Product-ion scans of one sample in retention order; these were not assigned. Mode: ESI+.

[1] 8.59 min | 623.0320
331.9444 (10), 339.1820 (10), 393.9633 (20), 413.9705 (13), 455.9819 (16), 475.9890 (18), 477.9854 (31), 540.0043 (78), 558.0158 (25), 623.0323 (100)

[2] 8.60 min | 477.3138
128.1149 (7), 153.0297 (32), 165.0690 (26), 166.0700 (3), 184.0523 (4), 253.0543 (4), 365.1820 (32), 366.1869 (5), 417.2946 (4), 477.3129 (100)

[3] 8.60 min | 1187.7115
184.0530 (2), 218.1241 (2), 693.4365 (3), 749.4748 (2), 797.4620 (2), 857.4865 (11), 858.4935 (10), 859.4850 (2), 1185.7069 (3), 1187.7115 (100)

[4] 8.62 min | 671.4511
355.1786 (22), 356.1832 (5), 373.1901 (3), 415.2019 (7), 416.2060 (2), 528.5104 (3), 546.5201 (3), 611.4276 (12), 612.4325 (5), 671.4506 (100)

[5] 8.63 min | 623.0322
393.9623 (17), 413.9694 (11), 415.9651 (12), 455.9815 (16), 475.9891 (16), 477.9857 (33), 540.0042 (81), 541.0062 (9), 558.0145 (27), 623.0312 (100)

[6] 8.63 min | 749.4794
184.0518 (4), 339.1822 (35), 340.1874 (8), 350.2921 (4), 389.1175 (4), 391.1083 (3), 433.2621 (17), 434.2673 (6), 747.5658 (11), 749.4775 (100)

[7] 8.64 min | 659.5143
262.2375 (70), 263.2409 (12), 296.2451 (14), 350.2952 (6), 498.4630 (7), 516.4749 (84), 517.4792 (32), 534.4868 (100), 535.4893 (38), 536.4939 (8)

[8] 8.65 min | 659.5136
262.2380 (70), 263.2421 (15), 296.2454 (22), 350.2950 (8), 486.4637 (10), 516.4752 (82), 517.4797 (29), 534.4852 (100), 535.4892 (40), 536.4935 (10)

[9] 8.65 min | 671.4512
262.2394 (9), 355.1790 (21), 356.1825 (6), 415.2043 (7), 528.5105 (14), 529.5170 (5), 546.5232 (13), 611.4279 (15), 612.4312 (7), 671.4510 (100)

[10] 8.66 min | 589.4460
147.0563 (38), 169.0786 (43), 187.0902 (56), 195.0977 (48), 213.1088 (86), 231.1219 (49), 279.1606 (50), 297.1734 (77), 315.1847 (100), 587.5473 (90)

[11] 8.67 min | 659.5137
262.2381 (81), 263.2405 (17), 292.2496 (7), 296.2457 (19), 486.4659 (8), 498.4642 (8), 516.4752 (89), 517.4789 (32), 534.4857 (100), 535.4891 (36)

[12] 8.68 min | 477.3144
125.0320 (12), 135.0166 (6), 153.0294 (51), 154.0331 (7), 171.0424 (39), 305.1605 (10), 365.1847 (19), 366.1859 (4), 417.2899 (12), 477.3140 (100)

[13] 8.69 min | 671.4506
262.2384 (4), 355.1792 (25), 356.1839 (6), 369.1934 (3), 415.2022 (7), 528.5126 (5), 546.5208 (5), 611.4278 (19), 612.4314 (10), 671.4503 (100)

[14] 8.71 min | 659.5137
262.2375 (72), 263.2408 (15), 296.2462 (18), 369.1957 (14), 486.4613 (9), 516.4742 (87), 517.4779 (32), 534.4855 (100), 535.4893 (41), 657.4351 (64)

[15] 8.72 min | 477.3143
153.0294 (29), 165.0665 (13), 171.0422 (22), 362.2199 (7), 365.1854 (26), 366.1888 (7), 417.2885 (6), 474.3494 (30), 475.3555 (28), 477.3119 (100)

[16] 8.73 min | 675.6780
111.0872 (5), 114.0619 (6), 128.0789 (5), 149.1069 (6), 303.2919 (16), 304.2949 (5), 321.3037 (30), 322.3059 (6), 338.3309 (100), 339.3343 (21)

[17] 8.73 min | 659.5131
262.2376 (74), 263.2431 (14), 296.2445 (17), 350.2951 (8), 498.4639 (8), 516.4740 (87), 517.4778 (30), 534.4855 (100), 535.4885 (39), 657.4332 (26)

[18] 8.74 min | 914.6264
257.2107 (100), 274.2385 (53), 275.2229 (47), 280.2488 (85), 376.3118 (47), 394.3237 (54), 536.4780 (36), 554.4907 (100), 572.5020 (91), 573.5052 (39)

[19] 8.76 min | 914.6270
257.2118 (92), 274.2386 (43), 275.2249 (43), 280.2505 (90), 376.3137 (39), 394.3242 (60), 554.4930 (90), 555.4973 (39), 572.5005 (100), 573.5060 (43)

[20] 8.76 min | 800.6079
104.0760 (12), 132.0746 (8), 178.0869 (2), 184.0518 (6), 413.2579 (3), 527.2966 (14), 528.3007 (4), 797.5359 (9), 798.5400 (5), 800.6075 (100)

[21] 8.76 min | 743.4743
184.0518 (39), 313.2620 (13), 339.1845 (11), 491.2582 (14), 493.2712 (12), 537.3508 (9), 538.3577 (14), 722.5101 (9), 740.4938 (17), 743.4742 (100)

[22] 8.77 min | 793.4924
184.0520 (18), 491.2589 (7), 507.2694 (11), 517.2708 (14), 527.2929 (37), 772.5721 (7), 790.5894 (20), 791.4901 (12), 791.5929 (16), 793.4901 (100)

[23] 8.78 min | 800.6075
104.0763 (14), 132.0741 (8), 178.0873 (1), 184.0514 (5), 527.2960 (11), 528.2964 (4), 529.3011 (1), 797.5360 (7), 798.5421 (6), 800.6075 (100)

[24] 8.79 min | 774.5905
104.0761 (14), 132.0753 (6), 135.0897 (2), 145.0752 (2), 175.0537 (2), 184.0542 (5), 237.0803 (2), 703.4802 (4), 772.5067 (3), 774.5911 (100)

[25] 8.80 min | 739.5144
184.0511 (100), 263.1474 (74), 264.1500 (15), 450.2603 (11), 465.2562 (11), 721.5053 (26), 722.5170 (10), 736.4915 (17), 737.5067 (14), 739.5137 (52)

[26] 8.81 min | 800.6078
104.0759 (19), 132.0746 (9), 184.0514 (5), 472.3645 (1), 527.2944 (16), 528.2950 (4), 733.4706 (1), 797.5344 (12), 798.5370 (7), 800.6064 (100)

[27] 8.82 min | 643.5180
262.2377 (58), 280.2500 (21), 500.4789 (76), 501.4825 (31), 502.4968 (21), 518.4896 (100), 519.4933 (29), 520.5031 (21), 522.5204 (19), 640.5146 (28)

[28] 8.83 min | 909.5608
313.2619 (1), 347.0839 (1), 653.3166 (2), 654.3224 (1), 659.3619 (7), 660.3683 (2), 661.3676 (1), 747.5010 (1), 769.4883 (1), 909.5604 (100)

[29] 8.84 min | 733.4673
184.0526 (1), 329.1990 (2), 369.1945 (22), 370.1978 (5), 387.2057 (2), 429.2191 (11), 430.2221 (3), 673.4446 (6), 674.4483 (3), 733.4674 (100)

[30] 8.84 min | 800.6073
104.0758 (15), 132.0746 (9), 184.0510 (4), 467.2708 (1), 527.2957 (14), 528.2983 (4), 733.4679 (2), 797.5367 (8), 798.5384 (6), 800.6081 (100)

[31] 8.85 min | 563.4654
95.0525 (7), 135.0898 (12), 149.1077 (15), 205.1761 (8), 215.1605 (17), 233.1726 (16), 307.2145 (20), 310.3017 (11), 313.2625 (100), 314.2655 (27)

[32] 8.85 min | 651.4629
84.9941 (55), 213.1080 (65), 253.1448 (69), 276.2549 (54), 279.1603 (45), 297.1732 (90), 329.2039 (77), 339.2395 (84), 523.5253 (100), 648.4528 (52)

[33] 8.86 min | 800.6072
104.0759 (22), 132.0749 (10), 178.0859 (2), 184.0519 (7), 527.2969 (16), 528.2987 (6), 529.3010 (2), 797.5352 (11), 798.5406 (8), 800.6078 (100)

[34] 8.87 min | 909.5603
259.1538 (5), 572.3873 (3), 573.3924 (1), 653.3140 (3), 659.3576 (6), 660.3628 (2), 727.5902 (1), 747.5152 (1), 770.4875 (2), 909.5627 (100)

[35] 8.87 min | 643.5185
262.2375 (65), 263.2404 (14), 280.2504 (30), 500.4802 (94), 501.4827 (43), 502.4907 (12), 518.4896 (100), 519.4938 (42), 520.5018 (12), 640.5131 (11)

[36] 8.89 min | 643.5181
262.2378 (58), 263.2408 (15), 280.2498 (22), 281.2531 (5), 500.4787 (92), 501.4819 (38), 502.4908 (10), 518.4898 (100), 519.4934 (38), 520.4991 (9)

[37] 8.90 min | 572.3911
202.1030 (11), 220.1144 (7), 230.1005 (6), 248.1126 (23), 266.1255 (19), 400.2384 (20), 460.2614 (22), 512.3678 (20), 513.3663 (6), 572.3902 (100)

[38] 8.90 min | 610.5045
84.9948 (14), 95.0538 (5), 144.0744 (6), 151.1230 (9), 175.1267 (7), 193.1385 (12), 295.1769 (43), 296.1820 (9), 357.2001 (7), 610.5034 (100)

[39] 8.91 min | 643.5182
262.2379 (66), 263.2411 (14), 280.2497 (26), 281.2532 (5), 500.4796 (98), 501.4828 (38), 502.4875 (7), 518.4904 (100), 519.4935 (35), 520.4973 (7)

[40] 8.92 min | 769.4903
175.0525 (2), 184.0518 (18), 339.2781 (3), 493.2722 (13), 494.2782 (3), 517.2734 (16), 518.2791 (5), 625.5200 (12), 626.5218 (7), 769.4902 (100)

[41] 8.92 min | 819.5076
184.0532 (8), 517.2731 (17), 543.2881 (9), 591.4933 (9), 761.4809 (9), 798.5880 (16), 799.5970 (10), 816.6063 (29), 817.6083 (22), 819.5065 (100)

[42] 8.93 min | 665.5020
129.9754 (17), 147.9881 (88), 357.0974 (10), 538.5151 (33), 539.5205 (10), 540.4731 (88), 541.4745 (32), 558.4848 (94), 559.4875 (35), 665.5004 (100)

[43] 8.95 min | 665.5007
129.9751 (19), 147.9879 (81), 538.5179 (21), 539.5181 (10), 540.4726 (86), 541.4778 (34), 542.4788 (7), 558.4844 (92), 559.4872 (37), 665.5002 (100)

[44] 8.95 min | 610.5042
84.9947 (10), 95.0532 (5), 109.0705 (8), 151.1238 (6), 165.1400 (6), 193.1377 (17), 257.2320 (6), 295.1775 (44), 296.1805 (10), 610.5046 (100)

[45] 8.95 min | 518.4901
83.0522 (6), 95.0530 (8), 97.0693 (8), 262.2370 (19), 280.2484 (43), 281.2515 (10), 500.4780 (100), 501.4827 (31), 502.4906 (8), 518.4901 (38)

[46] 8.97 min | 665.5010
129.9755 (15), 147.9882 (98), 538.5173 (28), 539.5186 (9), 540.4734 (90), 541.4768 (36), 558.4836 (99), 559.4885 (41), 560.4937 (8), 665.5005 (100)

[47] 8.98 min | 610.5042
84.9947 (12), 95.0537 (7), 109.0721 (5), 151.1228 (5), 165.1402 (9), 193.1384 (15), 257.2330 (7), 295.1776 (54), 296.1827 (8), 610.5034 (100)

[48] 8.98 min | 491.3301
267.0699 (2), 268.0714 (1), 321.1176 (1), 347.1769 (2), 379.2014 (26), 380.2064 (5), 381.2069 (1), 488.3609 (1), 488.4478 (1), 491.3291 (100)

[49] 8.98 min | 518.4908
79.0189 (6), 95.0545 (6), 133.0733 (7), 262.2374 (25), 280.2495 (39), 281.2532 (7), 334.2980 (8), 500.4801 (100), 501.4824 (40), 518.4906 (41)

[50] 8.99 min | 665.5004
129.9755 (18), 147.9881 (88), 538.5170 (25), 539.5221 (8), 540.4730 (89), 541.4760 (33), 542.4805 (8), 558.4840 (100), 559.4863 (38), 665.5004 (97)

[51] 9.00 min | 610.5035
84.9951 (13), 95.0523 (6), 109.0709 (5), 165.1407 (5), 193.1383 (19), 257.2319 (4), 267.1441 (6), 295.1775 (44), 296.1807 (9), 610.5040 (100)

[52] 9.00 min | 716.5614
184.0518 (100), 185.0562 (6), 250.2363 (7), 262.2377 (77), 263.2411 (17), 280.2496 (8), 516.4733 (19), 534.4852 (12), 535.4895 (6), 716.5612 (6)

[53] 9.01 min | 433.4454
137.1065 (1), 184.8700 (1), 293.2827 (7), 294.2863 (1), 363.3639 (15), 364.3682 (4), 433.4453 (100)

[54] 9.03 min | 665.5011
129.9756 (20), 137.0331 (15), 147.9880 (92), 538.5172 (29), 539.5209 (13), 540.4721 (87), 541.4761 (33), 558.4842 (100), 559.4883 (33), 665.5001 (97)

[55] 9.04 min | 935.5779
659.3597 (7), 665.4964 (6), 669.4759 (5), 687.4786 (7), 729.3989 (6), 736.5396 (9), 737.5392 (7), 787.4088 (10), 788.4113 (6), 935.5754 (100)

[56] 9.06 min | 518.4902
95.0526 (12), 119.0562 (7), 133.0738 (8), 256.2462 (10), 262.2370 (17), 280.2505 (48), 500.4794 (100), 501.4850 (43), 515.3598 (8), 518.4902 (31)

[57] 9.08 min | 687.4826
151.9606 (2), 169.9729 (12), 371.2112 (6), 431.2332 (3), 518.4952 (2), 627.4574 (4), 684.4683 (4), 685.4550 (3), 685.4996 (3), 687.4833 (100)

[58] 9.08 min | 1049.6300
184.0522 (2), 286.2378 (1), 518.4980 (3), 687.4868 (4), 688.4835 (2), 689.4952 (1), 793.3863 (1), 799.4778 (1), 1047.6548 (1), 1049.6321 (100)

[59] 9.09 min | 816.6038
104.0767 (19), 184.0519 (27), 185.0541 (7), 283.0047 (9), 556.4691 (12), 591.4985 (8), 687.4867 (6), 798.5915 (32), 799.5944 (19), 816.6030 (100)

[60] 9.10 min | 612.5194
84.9948 (24), 144.0753 (6), 177.1409 (5), 195.1537 (7), 267.1441 (8), 295.1785 (8), 297.1923 (25), 298.1971 (6), 610.5042 (48), 612.5190 (100)

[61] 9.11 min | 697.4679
355.0640 (3), 369.1943 (26), 370.1964 (4), 429.2188 (9), 570.4892 (3), 588.4918 (3), 637.4532 (6), 694.5313 (18), 695.5268 (10), 697.4667 (100)

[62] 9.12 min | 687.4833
108.0178 (8), 169.9716 (12), 350.2966 (19), 351.2972 (5), 355.0578 (6), 359.0199 (5), 414.2957 (9), 627.4606 (4), 685.4604 (4), 687.4819 (100)

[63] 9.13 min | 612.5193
84.9948 (22), 144.0765 (5), 177.1417 (6), 195.1541 (8), 267.1441 (7), 295.1772 (5), 297.1934 (23), 298.1974 (5), 610.5024 (27), 612.5193 (100)

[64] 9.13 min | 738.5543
243.1940 (35), 260.2215 (100), 261.2252 (22), 278.2335 (23), 280.2490 (66), 376.3115 (36), 394.3234 (22), 522.4647 (30), 540.4750 (39), 558.4866 (46)

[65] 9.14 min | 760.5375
184.0515 (1), 211.8949 (1), 346.2630 (1), 353.1963 (1), 480.2914 (1), 507.1650 (1), 580.4649 (1), 598.4822 (2), 599.4878 (1), 760.5363 (100)

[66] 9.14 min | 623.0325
393.9632 (18), 413.9696 (13), 415.9662 (11), 455.9836 (16), 475.9900 (16), 477.9849 (33), 540.0036 (82), 541.0080 (9), 558.0149 (24), 623.0321 (100)

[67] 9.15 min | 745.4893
309.2304 (2), 469.2729 (3), 470.2814 (1), 493.2737 (23), 494.2772 (6), 500.4796 (2), 518.4910 (2), 687.4803 (4), 688.4991 (2), 745.4880 (100)

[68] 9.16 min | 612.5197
84.9948 (22), 144.0759 (5), 177.1414 (7), 195.1542 (8), 257.2324 (4), 267.1447 (4), 297.1930 (25), 298.1974 (5), 610.5038 (24), 612.5198 (100)

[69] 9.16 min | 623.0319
331.9423 (9), 393.9627 (16), 413.9692 (12), 415.9661 (11), 455.9821 (16), 475.9879 (17), 477.9847 (33), 540.0038 (81), 558.0152 (25), 623.0325 (100)

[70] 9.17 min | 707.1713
286.9907 (4), 355.0606 (4), 357.0577 (4), 361.0159 (4), 392.3067 (6), 646.5386 (28), 647.5408 (12), 704.5864 (8), 705.5844 (6), 707.1698 (100)

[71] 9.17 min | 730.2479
184.0513 (19), 276.2531 (30), 277.2568 (15), 309.2281 (24), 311.2461 (37), 313.2629 (100), 314.2658 (23), 352.3138 (13), 368.3068 (13), 549.4830 (34)

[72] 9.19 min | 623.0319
331.9430 (9), 393.9626 (21), 415.9662 (9), 455.9829 (14), 475.9903 (19), 477.9843 (31), 540.0040 (81), 541.0066 (10), 558.0153 (27), 623.0312 (100)

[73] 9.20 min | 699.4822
262.2393 (13), 355.0573 (10), 355.1805 (19), 415.2037 (8), 518.4865 (7), 639.4557 (18), 640.4620 (8), 697.4575 (10), 697.4978 (7), 699.4813 (100)

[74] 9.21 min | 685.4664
297.1725 (1), 329.2014 (1), 369.1953 (17), 370.1985 (4), 387.2074 (2), 429.2179 (9), 430.2216 (2), 625.4451 (5), 626.4464 (2), 685.4663 (100)

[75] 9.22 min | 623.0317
393.9625 (18), 413.9704 (13), 415.9660 (11), 455.9818 (18), 475.9881 (17), 477.9843 (31), 540.0029 (85), 541.0057 (10), 558.0148 (28), 623.0309 (100)

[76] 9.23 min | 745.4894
184.0511 (1), 313.2622 (2), 489.2437 (7), 490.2453 (3), 497.3045 (17), 498.3099 (5), 685.4673 (7), 686.4692 (2), 687.4779 (1), 745.4891 (100)

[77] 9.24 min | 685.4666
297.1727 (1), 329.2010 (1), 369.1946 (20), 370.1978 (5), 387.2058 (2), 429.2187 (9), 430.2233 (2), 625.4442 (5), 626.4483 (3), 685.4663 (100)

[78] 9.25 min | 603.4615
169.0777 (34), 195.0964 (48), 197.0756 (84), 213.1081 (91), 253.1424 (33), 279.1606 (78), 297.1724 (82), 311.1882 (45), 329.2002 (100), 330.2034 (27)

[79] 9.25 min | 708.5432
197.0750 (16), 213.1080 (19), 276.2540 (100), 277.2585 (17), 297.1716 (28), 329.2009 (39), 347.2122 (27), 530.4886 (29), 705.5960 (16), 708.5336 (16)

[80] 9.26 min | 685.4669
213.1086 (1), 329.1992 (2), 369.1951 (23), 370.1989 (6), 387.2065 (3), 429.2187 (10), 430.2224 (2), 625.4445 (6), 626.4481 (3), 685.4666 (100)

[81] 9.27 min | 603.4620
169.0788 (49), 185.0740 (30), 195.0965 (52), 197.0757 (83), 213.1086 (81), 253.1418 (46), 279.1600 (94), 297.1722 (83), 311.1887 (35), 329.1998 (100)

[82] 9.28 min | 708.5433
213.1083 (52), 279.1653 (62), 329.2039 (100), 330.2030 (91), 361.2643 (79), 454.2920 (62), 646.5378 (76), 705.5113 (54), 705.5878 (57), 706.4954 (63)

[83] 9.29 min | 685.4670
297.1716 (1), 329.2004 (1), 369.1946 (20), 370.1980 (5), 387.2074 (2), 429.2189 (9), 430.2226 (3), 625.4443 (6), 626.4479 (2), 685.4665 (100)

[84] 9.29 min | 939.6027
415.1713 (1), 416.1710 (1), 527.2953 (1), 528.3029 (1), 582.2371 (1), 661.4097 (1), 937.5909 (2), 939.6024 (100)

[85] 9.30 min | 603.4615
169.0776 (38), 197.0757 (85), 213.1088 (100), 225.0570 (77), 279.1605 (75), 297.1716 (90), 311.1898 (49), 329.2010 (82), 493.2743 (84), 545.3807 (47)

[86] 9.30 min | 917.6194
415.1682 (99), 416.1715 (25), 471.2335 (90), 472.2380 (28), 527.2975 (100), 528.3009 (32), 563.2258 (23), 581.2363 (38), 619.2902 (21), 637.3011 (24)

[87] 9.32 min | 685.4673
329.1999 (2), 350.2960 (3), 369.1945 (17), 370.1994 (4), 387.2064 (2), 429.2187 (16), 430.2216 (3), 625.4476 (6), 628.4526 (2), 685.4658 (100)

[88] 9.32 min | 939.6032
528.3048 (2), 572.1910 (1), 605.3971 (1), 627.2059 (2), 645.2138 (2), 774.5519 (15), 775.5551 (6), 776.5591 (1), 937.5930 (15), 939.6029 (100)

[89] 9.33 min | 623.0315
331.9428 (9), 393.9635 (20), 413.9698 (11), 415.9660 (11), 455.9827 (16), 475.9901 (16), 477.9853 (30), 540.0040 (82), 558.0144 (29), 623.0321 (100)

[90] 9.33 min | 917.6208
415.1670 (56), 471.2346 (55), 472.2362 (21), 527.2965 (57), 581.2418 (21), 774.5523 (100), 775.5580 (62), 776.5611 (24), 914.6221 (23), 915.6165 (20)

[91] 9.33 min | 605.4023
161.0360 (4), 179.0487 (4), 207.0460 (9), 225.0574 (34), 433.2505 (9), 493.2740 (10), 545.3794 (22), 546.3817 (10), 602.4412 (6), 605.4017 (100)

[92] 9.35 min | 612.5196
84.9947 (15), 144.0756 (4), 177.1415 (6), 195.1537 (7), 239.2196 (3), 257.2324 (4), 297.1931 (23), 298.1973 (6), 610.5041 (8), 612.5192 (100)

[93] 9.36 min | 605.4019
179.0482 (6), 207.0462 (13), 225.0574 (41), 433.2525 (13), 493.2740 (12), 545.3809 (22), 546.3804 (9), 602.4390 (16), 603.4443 (8), 605.4019 (100)

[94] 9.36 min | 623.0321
393.9631 (18), 413.9704 (11), 415.9651 (12), 455.9811 (16), 475.9897 (21), 477.9848 (33), 540.0037 (82), 541.0057 (9), 558.0145 (27), 623.0325 (100)

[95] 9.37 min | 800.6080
86.0627 (1), 104.0762 (18), 105.0795 (1), 132.0746 (9), 178.0844 (3), 184.0517 (4), 472.3588 (1), 490.3748 (1), 544.3618 (1), 800.6081 (100)

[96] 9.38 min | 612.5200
84.9944 (18), 144.0769 (3), 177.1413 (5), 195.1538 (7), 239.2199 (3), 257.2303 (3), 297.1932 (25), 298.1977 (6), 610.5059 (6), 612.5195 (100)

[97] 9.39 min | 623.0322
331.9431 (9), 393.9627 (19), 413.9706 (11), 415.9666 (11), 455.9831 (17), 475.9890 (17), 477.9856 (29), 540.0042 (78), 558.0148 (29), 623.0317 (100)

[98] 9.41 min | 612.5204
84.9947 (20), 144.0750 (6), 177.1414 (6), 195.1537 (7), 239.2212 (3), 257.2324 (4), 297.1931 (24), 298.1961 (4), 610.5048 (6), 612.5195 (100)

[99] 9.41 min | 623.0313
393.9627 (16), 413.9696 (10), 415.9648 (11), 455.9815 (14), 475.9891 (16), 477.9850 (26), 540.0040 (80), 541.0076 (10), 558.0148 (22), 623.0322 (100)

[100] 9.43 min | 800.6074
86.0630 (1), 104.0762 (22), 105.0797 (1), 132.0749 (9), 178.0853 (2), 184.0521 (4), 472.3592 (1), 544.3616 (1), 797.5258 (1), 800.6080 (100)

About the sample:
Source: Sarcophyton glaucum
MS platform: maXis
Preparation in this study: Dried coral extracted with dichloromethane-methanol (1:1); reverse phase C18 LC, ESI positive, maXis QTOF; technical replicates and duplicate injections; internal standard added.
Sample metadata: material: soft coral crude extract; strain: S. glaucum clade F; setting: Short Drop-Off; method: C18 reverse phase, ESI positive, maXis; latitude and longitude as deposited: 7.27 N, 134.53 E; extract: dichloromethane-methanol (1:1)
Title: Sarcophyton coral samples from Palau
